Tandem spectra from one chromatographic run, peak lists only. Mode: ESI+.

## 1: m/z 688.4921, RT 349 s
mz 133.0864 abund 16 | mz 155.0977 abund 15 | mz 189.1094 abund 13 | mz 221.1362 abund 20 | mz 227.2012 abund 65 | mz 228.2057 abund 18 | mz 233.1433 abund 12 | mz 253.2134 abund 12 | mz 309.2779 abund 21 | mz 345.2644 abund 17 | mz 355.1543 abund 12 | mz 389.2904 abund 24 | mz 433.3202 abund 19 | mz 521.3684 abund 15 | mz 671.4570 abund 69 | mz 672.4595 abund 40 | mz 673.4706 abund 12 | mz 688.4861 abund 100

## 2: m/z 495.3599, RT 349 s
mz 89.0575 abund 8 | mz 97.1060 abund 5 | mz 109.0962 abund 5 | mz 125.0597 abund 5 | mz 133.0852 abund 5 | mz 145.0117 abund 5 | mz 145.0979 abund 5 | mz 185.1164 abund 5 | mz 189.1131 abund 9 | mz 225.1201 abund 5 | mz 227.1997 abund 100 | mz 228.2050 abund 20 | mz 301.2372 abund 13 | mz 345.2657 abund 13 | mz 389.2887 abund 6 | mz 390.2932 abund 12 | mz 408.3008 abund 5 | mz 433.3232 abund 6

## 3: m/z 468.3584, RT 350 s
mz 227.2011 abund 100 | mz 228.2047 abund 24 | mz 243.1630 abund 5 | mz 301.2390 abund 4 | mz 345.2630 abund 8 | mz 367.1463 abund 8 | mz 451.3250 abund 16 | mz 452.3251 abund 5

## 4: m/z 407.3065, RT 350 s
mz 109.0983 abund 8 | mz 142.9434 abund 7 | mz 143.9888 abund 7 | mz 223.1335 abund 8 | mz 225.1291 abund 8 | mz 227.2018 abund 100 | mz 228.2063 abund 29 | mz 285.1555 abund 10 | mz 289.1586 abund 7 | mz 297.1237 abund 11 | mz 303.1604 abund 15 | mz 303.1892 abund 7 | mz 305.1645 abund 12 | mz 344.2110 abund 8 | mz 345.2544 abund 11 | mz 367.1451 abund 18 | mz 368.1501 abund 12 | mz 385.1448 abund 12

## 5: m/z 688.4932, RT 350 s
mz 133.0846 abund 6 | mz 227.2005 abund 100 | mz 228.2049 abund 17 | mz 310.2865 abund 4 | mz 671.4561 abund 30 | mz 672.4558 abund 16 | mz 673.4673 abund 5 | mz 688.4843 abund 75

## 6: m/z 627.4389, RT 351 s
mz 133.0844 abund 5 | mz 177.1123 abund 5 | mz 199.1267 abund 4 | mz 221.1387 abund 5 | mz 227.2005 abund 100 | mz 228.2036 abund 22 | mz 229.2067 abund 4 | mz 233.1360 abund 4 | mz 309.2806 abund 9 | mz 389.2906 abund 6 | mz 433.3123 abund 4 | mz 627.4299 abund 16

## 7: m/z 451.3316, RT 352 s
mz 145.0850 abund 6 | mz 227.2007 abund 100 | mz 228.2048 abund 19 | mz 301.2360 abund 7 | mz 345.2639 abund 15 | mz 451.3250 abund 5

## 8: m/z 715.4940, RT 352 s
mz 133.0853 abund 10 | mz 177.1111 abund 6 | mz 227.2002 abund 100 | mz 228.2037 abund 26 | mz 229.2090 abund 4 | mz 277.1638 abund 4 | mz 309.2786 abund 11 | mz 477.3292 abund 5 | mz 672.4590 abund 4

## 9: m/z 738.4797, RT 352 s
mz 133.0854 abund 5 | mz 166.0960 abund 3 | mz 227.2027 abund 12 | mz 228.2038 abund 7 | mz 252.1733 abund 3 | mz 309.1898 abund 4 | mz 309.2780 abund 9 | mz 310.2772 abund 5 | mz 372.2360 abund 6 | mz 455.2800 abund 3 | mz 493.2703 abund 6 | mz 537.2870 abund 10 | mz 538.2866 abund 6 | mz 717.4965 abund 3 | mz 722.1557 abund 3 | mz 728.8442 abund 4 | mz 734.5157 abund 9 | mz 738.4706 abund 100

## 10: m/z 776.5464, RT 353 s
mz 133.0868 abund 5 | mz 177.1137 abund 5 | mz 227.2007 abund 100 | mz 228.2035 abund 16 | mz 309.2772 abund 7 | mz 759.5081 abund 29 | mz 760.5150 abund 13 | mz 776.5366 abund 84

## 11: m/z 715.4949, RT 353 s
mz 133.0854 abund 9 | mz 177.1109 abund 9 | mz 221.1390 abund 4 | mz 227.2007 abund 100 | mz 228.2042 abund 16 | mz 309.2779 abund 4 | mz 715.4871 abund 28

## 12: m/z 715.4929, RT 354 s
mz 133.0857 abund 16 | mz 145.0839 abund 5 | mz 177.1129 abund 8 | mz 227.2005 abund 100 | mz 228.2045 abund 24 | mz 233.1399 abund 5 | mz 277.1636 abund 6

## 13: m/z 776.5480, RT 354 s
mz 133.0853 abund 5 | mz 177.1114 abund 9 | mz 221.1382 abund 5 | mz 227.2003 abund 100 | mz 228.2046 abund 18 | mz 309.2787 abund 10 | mz 310.2856 abund 6 | mz 759.5054 abund 41 | mz 760.5146 abund 11 | mz 761.5186 abund 4

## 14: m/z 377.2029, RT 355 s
mz 297.2396 abund 100 | mz 298.2427 abund 19

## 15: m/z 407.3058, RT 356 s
mz 133.0860 abund 5 | mz 145.0849 abund 8 | mz 160.1317 abund 6 | mz 181.0086 abund 5 | mz 203.0028 abund 6 | mz 227.1998 abund 100 | mz 228.2034 abund 22 | mz 229.2052 abund 5 | mz 257.2085 abund 5 | mz 301.2368 abund 13 | mz 302.2363 abund 4 | mz 339.2049 abund 6 | mz 345.2607 abund 10 | mz 347.1894 abund 7 | mz 389.2957 abund 5 | mz 393.1416 abund 4 | mz 393.1731 abund 4

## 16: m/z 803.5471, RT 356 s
mz 133.0858 abund 17 | mz 177.1149 abund 10 | mz 189.1139 abund 16 | mz 221.1360 abund 13 | mz 227.2002 abund 100 | mz 228.2034 abund 18 | mz 233.1392 abund 13 | mz 277.1630 abund 5 | mz 309.2797 abund 6 | mz 321.1874 abund 10 | mz 322.3096 abund 36 | mz 359.2727 abund 9 | mz 389.3471 abund 7 | mz 425.3740 abund 21 | mz 426.3663 abund 12 | mz 429.2835 abund 7 | mz 447.3562 abund 25 | mz 448.3558 abund 8

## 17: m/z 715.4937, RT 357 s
mz 133.0853 abund 16 | mz 177.1138 abund 13 | mz 189.1106 abund 13 | mz 221.1382 abund 6 | mz 227.2005 abund 100 | mz 228.2035 abund 15 | mz 233.1381 abund 8 | mz 239.1485 abund 5 | mz 277.1649 abund 5

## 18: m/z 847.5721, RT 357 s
mz 133.0855 abund 42 | mz 171.1058 abund 13 | mz 177.1089 abund 13 | mz 189.1089 abund 19 | mz 195.1156 abund 10 | mz 219.0575 abund 11 | mz 221.1352 abund 14 | mz 227.2016 abund 100 | mz 228.2044 abund 10 | mz 233.1380 abund 14 | mz 234.1409 abund 11 | mz 263.0810 abund 10 | mz 277.1676 abund 13 | mz 473.3101 abund 47 | mz 843.4760 abund 18 | mz 844.4883 abund 12 | mz 845.4780 abund 14 | mz 847.5624 abund 41

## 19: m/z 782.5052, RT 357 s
mz 227.2009 abund 5 | mz 228.2025 abund 4 | mz 229.2033 abund 1 | mz 309.2806 abund 1 | mz 330.1758 abund 2 | mz 347.1829 abund 2 | mz 395.2778 abund 1 | mz 581.3144 abund 12 | mz 582.3209 abund 5 | mz 583.3118 abund 2 | mz 685.3898 abund 2 | mz 688.3932 abund 2 | mz 761.5128 abund 3 | mz 762.5188 abund 2 | mz 778.5399 abund 6 | mz 779.5403 abund 4 | mz 780.5507 abund 2 | mz 782.4974 abund 100

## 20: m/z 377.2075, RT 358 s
mz 297.2408 abund 100 | mz 298.2409 abund 21

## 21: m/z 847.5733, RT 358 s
mz 133.0868 abund 24 | mz 177.1100 abund 17 | mz 215.1225 abund 5 | mz 221.1380 abund 11 | mz 227.2002 abund 100 | mz 228.2046 abund 21 | mz 229.2076 abund 9 | mz 277.1627 abund 7 | mz 283.1744 abund 7 | mz 295.1759 abund 6 | mz 307.1090 abund 8 | mz 321.1865 abund 7 | mz 335.2187 abund 6 | mz 340.2058 abund 8 | mz 473.3110 abund 8 | mz 843.4623 abund 6 | mz 844.4834 abund 5 | mz 847.5644 abund 68

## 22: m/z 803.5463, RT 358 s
mz 133.0872 abund 15 | mz 177.1119 abund 15 | mz 189.1106 abund 11 | mz 227.2001 abund 100 | mz 228.2032 abund 13 | mz 233.1366 abund 13 | mz 277.1627 abund 12 | mz 309.2780 abund 5 | mz 322.3150 abund 4 | mz 359.2802 abund 6 | mz 447.3543 abund 5 | mz 803.5345 abund 47

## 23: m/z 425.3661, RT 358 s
mz 322.3109 abund 100 | mz 323.3138 abund 18 | mz 425.3724 abund 11

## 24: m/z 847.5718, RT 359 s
mz 133.0871 abund 14 | mz 177.1108 abund 15 | mz 189.1103 abund 11 | mz 215.1262 abund 6 | mz 221.1368 abund 7 | mz 227.2004 abund 100 | mz 228.2054 abund 10 | mz 233.1367 abund 9 | mz 265.1665 abund 8 | mz 277.1644 abund 13 | mz 307.1066 abund 5 | mz 309.2829 abund 7 | mz 315.2606 abund 5 | mz 349.1935 abund 5 | mz 383.2281 abund 5 | mz 503.3539 abund 7 | mz 808.0062 abund 6 | mz 847.5605 abund 40

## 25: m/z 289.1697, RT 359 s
mz 126.0510 abund 9 | mz 132.0446 abund 6 | mz 156.0598 abund 9 | mz 164.0298 abund 6 | mz 181.0409 abund 6 | mz 185.1677 abund 6 | mz 189.0418 abund 8 | mz 189.0758 abund 7 | mz 198.0845 abund 6 | mz 219.0522 abund 15 | mz 227.2077 abund 6 | mz 228.2090 abund 6 | mz 237.0684 abund 6 | mz 255.0134 abund 8 | mz 263.0768 abund 15 | mz 275.2569 abund 12 | mz 277.1026 abund 6 | mz 289.1656 abund 100

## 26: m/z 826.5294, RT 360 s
mz 151.0973 abund 4 | mz 227.2002 abund 3 | mz 229.2103 abund 3 | mz 309.2769 abund 5 | mz 319.2854 abund 5 | mz 322.3101 abund 5 | mz 336.3088 abund 6 | mz 373.2014 abund 4 | mz 416.2678 abund 6 | mz 427.3758 abund 3 | mz 455.1577 abund 5 | mz 581.3016 abund 3 | mz 625.3430 abund 7 | mz 625.4050 abund 3 | mz 805.5450 abund 3 | mz 822.5724 abund 13 | mz 823.5680 abund 6 | mz 826.5206 abund 100

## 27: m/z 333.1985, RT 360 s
mz 109.0983 abund 19 | mz 145.0155 abund 34 | mz 149.0544 abund 21 | mz 151.0924 abund 21 | mz 152.0574 abund 20 | mz 167.0624 abund 19 | mz 168.0673 abund 25 | mz 189.0429 abund 31 | mz 198.0818 abund 23 | mz 207.0568 abund 29 | mz 213.2213 abund 24 | mz 227.1995 abund 100 | mz 242.1098 abund 23 | mz 263.0754 abund 22 | mz 266.1558 abund 24 | mz 304.0865 abund 23 | mz 307.1006 abund 50 | mz 319.2839 abund 52

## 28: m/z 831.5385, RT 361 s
mz 133.0848 abund 9 | mz 151.0970 abund 22 | mz 287.1876 abund 6 | mz 319.2846 abund 34 | mz 320.2883 abund 12 | mz 331.2156 abund 6 | mz 336.3108 abund 88 | mz 337.3139 abund 23 | mz 341.2660 abund 100 | mz 357.2361 abund 7 | mz 375.2433 abund 11 | mz 416.2679 abund 75 | mz 417.2709 abund 17 | mz 418.2686 abund 8 | mz 421.2226 abund 57 | mz 437.1890 abund 12 | mz 455.1985 abund 7 | mz 755.4625 abund 22

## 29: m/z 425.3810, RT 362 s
mz 322.3111 abund 100 | mz 323.3142 abund 21

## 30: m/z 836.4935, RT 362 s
mz 322.3125 abund 5 | mz 331.2158 abund 4 | mz 336.3104 abund 6 | mz 341.2666 abund 100 | mz 342.2694 abund 25 | mz 357.2336 abund 6 | mz 375.2417 abund 7 | mz 421.2227 abund 63 | mz 422.2269 abund 16 | mz 425.3728 abund 4 | mz 437.1870 abund 7 | mz 443.2047 abund 9 | mz 755.4650 abund 9 | mz 761.4822 abund 5

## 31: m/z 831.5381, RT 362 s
mz 133.0869 abund 8 | mz 151.0971 abund 22 | mz 287.1907 abund 8 | mz 309.2790 abund 7 | mz 319.2839 abund 30 | mz 320.2892 abund 12 | mz 331.2164 abund 6 | mz 336.3107 abund 100 | mz 337.3127 abund 20 | mz 341.2657 abund 94 | mz 375.2438 abund 6 | mz 399.2393 abund 7 | mz 416.2670 abund 75 | mz 417.2693 abund 22 | mz 418.2620 abund 6 | mz 421.2241 abund 50 | mz 437.1891 abund 14 | mz 755.4626 abund 15

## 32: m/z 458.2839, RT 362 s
mz 133.0860 abund 5 | mz 151.0968 abund 19 | mz 257.2465 abund 4 | mz 319.2845 abund 100 | mz 320.2895 abund 16

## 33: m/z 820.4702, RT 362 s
mz 227.2020 abund 9 | mz 341.2665 abund 100 | mz 342.2690 abund 28 | mz 421.2232 abund 80 | mz 422.2256 abund 20 | mz 423.2219 abund 6

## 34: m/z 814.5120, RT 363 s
mz 133.0863 abund 7 | mz 309.2793 abund 7 | mz 319.2849 abund 63 | mz 320.2878 abund 13 | mz 336.3115 abund 100 | mz 337.3146 abund 18 | mz 341.2669 abund 39 | mz 399.2404 abund 9 | mz 416.2678 abund 26 | mz 417.2721 abund 6 | mz 421.2236 abund 31

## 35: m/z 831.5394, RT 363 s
mz 133.0857 abund 14 | mz 151.0971 abund 18 | mz 309.2774 abund 17 | mz 319.2834 abund 47 | mz 320.2850 abund 13 | mz 336.3112 abund 100 | mz 337.3138 abund 27 | mz 341.2661 abund 97 | mz 357.2352 abund 11 | mz 375.2368 abund 8 | mz 416.2676 abund 99 | mz 417.2718 abund 17 | mz 418.2717 abund 8 | mz 421.2228 abund 74 | mz 437.1892 abund 12 | mz 755.4655 abund 15 | mz 756.4739 abund 8 | mz 826.5555 abund 8

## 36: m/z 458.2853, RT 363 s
mz 133.0891 abund 5 | mz 151.0962 abund 22 | mz 152.1024 abund 5 | mz 319.2841 abund 100 | mz 320.2869 abund 17

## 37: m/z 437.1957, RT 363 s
mz 155.0952 abund 13 | mz 171.0704 abund 14 | mz 223.1415 abund 18 | mz 225.1499 abund 14 | mz 241.1484 abund 28 | mz 243.1613 abund 24 | mz 244.1653 abund 22 | mz 259.1601 abund 36 | mz 261.1740 abund 23 | mz 262.1844 abund 13 | mz 277.1689 abund 18 | mz 279.1832 abund 12 | mz 341.2660 abund 100 | mz 342.2688 abund 24 | mz 357.2404 abund 93 | mz 358.2393 abund 20 | mz 359.2477 abund 16 | mz 421.2259 abund 62

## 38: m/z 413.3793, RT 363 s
mz 133.0856 abund 4 | mz 151.0963 abund 23 | mz 310.3102 abund 17 | mz 311.3149 abund 6 | mz 319.2839 abund 100 | mz 320.2885 abund 7

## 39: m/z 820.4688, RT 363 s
mz 309.2758 abund 6 | mz 341.2668 abund 100 | mz 342.2707 abund 17 | mz 421.2240 abund 61 | mz 422.2266 abund 13 | mz 423.2212 abund 7

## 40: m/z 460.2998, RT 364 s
mz 151.0969 abund 12 | mz 195.1234 abund 8 | mz 319.2843 abund 58 | mz 320.2863 abund 14 | mz 363.3106 abund 100 | mz 364.3129 abund 19 | mz 365.3191 abund 4

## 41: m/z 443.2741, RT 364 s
mz 133.0855 abund 13 | mz 177.1127 abund 6 | mz 195.1225 abund 36 | mz 257.2480 abund 7 | mz 363.3108 abund 100 | mz 364.3125 abund 30 | mz 365.3165 abund 5

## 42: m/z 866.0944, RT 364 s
mz 109.0983 abund 6 | mz 133.0870 abund 19 | mz 177.1120 abund 9 | mz 221.1361 abund 5 | mz 309.2793 abund 100 | mz 310.2811 abund 15 | mz 322.3094 abund 9 | mz 328.2973 abund 5 | mz 385.2921 abund 91 | mz 386.2973 abund 40 | mz 387.2993 abund 5 | mz 425.3734 abund 8 | mz 443.2016 abund 5 | mz 453.1575 abund 5 | mz 465.2490 abund 58 | mz 466.2487 abund 7 | mz 467.2493 abund 9 | mz 862.5716 abund 7

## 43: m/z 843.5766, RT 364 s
mz 133.0852 abund 35 | mz 177.1107 abund 8 | mz 221.1356 abund 9 | mz 309.2788 abund 100 | mz 310.2813 abund 28 | mz 322.3088 abund 22 | mz 341.2676 abund 17 | mz 363.3119 abund 9 | mz 385.2932 abund 26 | mz 386.2935 abund 8 | mz 425.3750 abund 13 | mz 443.2047 abund 69 | mz 444.2095 abund 13 | mz 465.2524 abund 16 | mz 761.4817 abund 22 | mz 762.4861 abund 11 | mz 839.5525 abund 17 | mz 843.5651 abund 83

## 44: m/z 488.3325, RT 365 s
mz 133.0863 abund 5 | mz 144.9379 abund 5 | mz 175.0511 abund 5 | mz 195.1184 abund 5 | mz 291.2755 abund 5 | mz 309.2696 abund 4 | mz 310.2806 abund 8 | mz 363.3117 abund 26 | mz 364.3138 abund 7 | mz 408.0640 abund 4 | mz 408.3681 abund 100 | mz 409.0204 abund 6 | mz 409.3695 abund 16 | mz 410.3752 abund 6

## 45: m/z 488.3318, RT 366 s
mz 102.0677 abund 5 | mz 105.0172 abund 6 | mz 133.0833 abund 8 | mz 151.0343 abund 5 | mz 177.1088 abund 6 | mz 255.2358 abund 8 | mz 262.1458 abund 5 | mz 263.1832 abund 5 | mz 309.2802 abund 9 | mz 324.3265 abund 8 | mz 357.0766 abund 5 | mz 363.3109 abund 34 | mz 363.3578 abund 5 | mz 364.3094 abund 12 | mz 407.2791 abund 9 | mz 408.2836 abund 8 | mz 408.3677 abund 100 | mz 409.3712 abund 32

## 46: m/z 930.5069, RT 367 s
mz 385.2934 abund 100 | mz 386.2961 abund 33 | mz 387.2972 abund 9 | mz 465.2501 abund 5 | mz 467.2483 abund 6 | mz 487.2312 abund 22 | mz 488.2319 abund 6 | mz 849.5331 abund 17 | mz 850.5380 abund 7 | mz 851.5368 abund 4

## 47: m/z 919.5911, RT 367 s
mz 133.0859 abund 8 | mz 195.1233 abund 13 | mz 363.3093 abund 39 | mz 364.3150 abund 7 | mz 380.3369 abund 100 | mz 381.3401 abund 16 | mz 385.2929 abund 95 | mz 386.2959 abund 13 | mz 443.2663 abund 4 | mz 460.2938 abund 91 | mz 461.2966 abund 24 | mz 462.2933 abund 9 | mz 465.2495 abund 71 | mz 466.2525 abund 6

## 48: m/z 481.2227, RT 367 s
mz 124.0832 abund 13 | mz 145.0139 abund 15 | mz 216.9708 abund 12 | mz 223.1356 abund 35 | mz 225.1529 abund 33 | mz 231.1265 abund 12 | mz 241.1466 abund 17 | mz 243.1615 abund 61 | mz 259.1560 abund 15 | mz 261.1732 abund 22 | mz 262.1735 abund 13 | mz 277.1799 abund 16 | mz 279.1833 abund 23 | mz 287.1870 abund 16 | mz 309.2847 abund 16 | mz 401.2628 abund 100 | mz 402.2658 abund 20 | mz 431.7762 abund 13

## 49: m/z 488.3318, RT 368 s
mz 309.2766 abund 8 | mz 324.3263 abund 19 | mz 325.3284 abund 6 | mz 363.3126 abund 24 | mz 364.3116 abund 4 | mz 365.3115 abund 7 | mz 382.3332 abund 4 | mz 407.2775 abund 5 | mz 408.2685 abund 4 | mz 408.3672 abund 100 | mz 409.3695 abund 23 | mz 410.3710 abund 4

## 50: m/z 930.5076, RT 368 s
mz 385.2925 abund 100 | mz 386.2966 abund 30 | mz 387.2970 abund 7 | mz 465.2504 abund 7 | mz 467.2494 abund 4 | mz 487.2311 abund 31 | mz 488.2333 abund 7 | mz 849.5339 abund 16 | mz 850.5396 abund 6

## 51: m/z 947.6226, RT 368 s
mz 287.1869 abund 11 | mz 363.3055 abund 10 | mz 375.2426 abund 13 | mz 385.2919 abund 59 | mz 386.2931 abund 8 | mz 402.2608 abund 8 | mz 408.3673 abund 100 | mz 409.3717 abund 28 | mz 419.2696 abund 10 | mz 420.2700 abund 8 | mz 465.2515 abund 23 | mz 481.2150 abund 20 | mz 482.2236 abund 8 | mz 488.3258 abund 63 | mz 489.3281 abund 11 | mz 503.2026 abund 19 | mz 510.3077 abund 10 | mz 945.4529 abund 31

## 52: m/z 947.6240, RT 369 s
mz 177.1102 abund 13 | mz 195.1237 abund 13 | mz 287.1848 abund 8 | mz 331.2157 abund 6 | mz 375.2434 abund 10 | mz 385.2901 abund 48 | mz 401.2599 abund 16 | mz 408.3687 abund 100 | mz 409.3699 abund 39 | mz 419.2713 abund 6 | mz 465.2469 abund 24 | mz 482.2125 abund 8 | mz 487.2284 abund 11 | mz 488.3249 abund 82 | mz 489.3315 abund 14 | mz 490.3271 abund 6 | mz 503.2037 abund 20 | mz 945.4541 abund 21

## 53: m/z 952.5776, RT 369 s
mz 133.0852 abund 6 | mz 385.2923 abund 100 | mz 386.2959 abund 11 | mz 388.2987 abund 6 | mz 408.3674 abund 21 | mz 409.3719 abund 11 | mz 410.3803 abund 6 | mz 465.2489 abund 46 | mz 466.2561 abund 6 | mz 467.2428 abund 10 | mz 487.2256 abund 22 | mz 488.3243 abund 12 | mz 489.3253 abund 10 | mz 497.1829 abund 7 | mz 499.1937 abund 7 | mz 510.3117 abund 20 | mz 511.3066 abund 8 | mz 655.3382 abund 6

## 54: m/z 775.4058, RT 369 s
mz 133.0843 abund 26 | mz 164.1035 abund 18 | mz 225.1556 abund 14 | mz 227.2021 abund 15 | mz 243.1562 abund 23 | mz 283.2596 abund 13 | mz 287.1924 abund 27 | mz 305.1945 abund 12 | mz 309.2732 abund 15 | mz 331.2115 abund 18 | mz 357.2395 abund 16 | mz 375.2407 abund 24 | mz 401.2578 abund 23 | mz 419.2656 abund 20 | mz 481.2135 abund 100 | mz 482.2164 abund 26 | mz 483.2091 abund 14 | mz 696.4411 abund 12

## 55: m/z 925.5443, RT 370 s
mz 385.2928 abund 100 | mz 386.2958 abund 23 | mz 465.2493 abund 39 | mz 466.2526 abund 7 | mz 487.2323 abund 4 | mz 849.5383 abund 4 | mz 922.0112 abund 11

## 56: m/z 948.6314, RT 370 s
mz 155.1769 abund 7 | mz 168.1085 abund 7 | mz 212.1282 abund 7 | mz 283.2607 abund 7 | mz 339.1575 abund 9 | mz 385.2922 abund 50 | mz 386.2933 abund 11 | mz 397.2406 abund 9 | mz 401.2612 abund 8 | mz 408.3673 abund 100 | mz 409.3732 abund 22 | mz 465.2462 abund 24 | mz 466.2598 abund 8 | mz 481.2088 abund 13 | mz 488.3232 abund 43 | mz 489.3285 abund 19 | mz 503.2031 abund 12 | mz 510.3121 abund 7

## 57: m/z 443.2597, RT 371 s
mz 133.0850 abund 10 | mz 169.1957 abund 4 | mz 177.1114 abund 7 | mz 195.1232 abund 36 | mz 257.2475 abund 5 | mz 363.3107 abund 100 | mz 364.3135 abund 29 | mz 365.3155 abund 4

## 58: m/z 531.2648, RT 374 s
mz 133.0861 abund 2 | mz 142.9377 abund 5 | mz 188.0982 abund 2 | mz 255.2314 abund 2 | mz 309.2807 abund 6 | mz 310.2826 abund 2 | mz 355.1142 abund 2 | mz 407.2791 abund 1 | mz 407.3340 abund 7 | mz 408.3725 abund 4 | mz 409.3718 abund 2 | mz 427.3055 abund 3 | mz 452.3113 abund 2 | mz 452.3939 abund 27 | mz 453.3971 abund 8 | mz 487.2343 abund 2 | mz 489.2189 abund 1 | mz 531.2575 abund 100

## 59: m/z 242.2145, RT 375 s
mz 103.0764 abund 6 | mz 109.0982 abund 10 | mz 113.0667 abund 4 | mz 115.1088 abund 4 | mz 123.1180 abund 4 | mz 125.0941 abund 4 | mz 144.9421 abund 5 | mz 183.1753 abund 10 | mz 201.1847 abund 100 | mz 202.1891 abund 16 | mz 219.1944 abund 28 | mz 220.2007 abund 9 | mz 240.2337 abund 4

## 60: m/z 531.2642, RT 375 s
mz 142.9379 abund 5 | mz 177.1113 abund 2 | mz 219.1435 abund 2 | mz 239.0832 abund 2 | mz 309.2789 abund 2 | mz 319.2207 abund 2 | mz 320.2220 abund 2 | mz 407.3325 abund 5 | mz 408.3367 abund 2 | mz 428.3044 abund 2 | mz 451.2992 abund 7 | mz 452.3070 abund 2 | mz 452.3925 abund 28 | mz 453.3967 abund 8 | mz 454.3952 abund 2 | mz 529.2394 abund 2 | mz 529.3284 abund 5 | mz 531.2568 abund 100

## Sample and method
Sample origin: Homo sapiens
MS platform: maXis
Material: skin swab
Dataset: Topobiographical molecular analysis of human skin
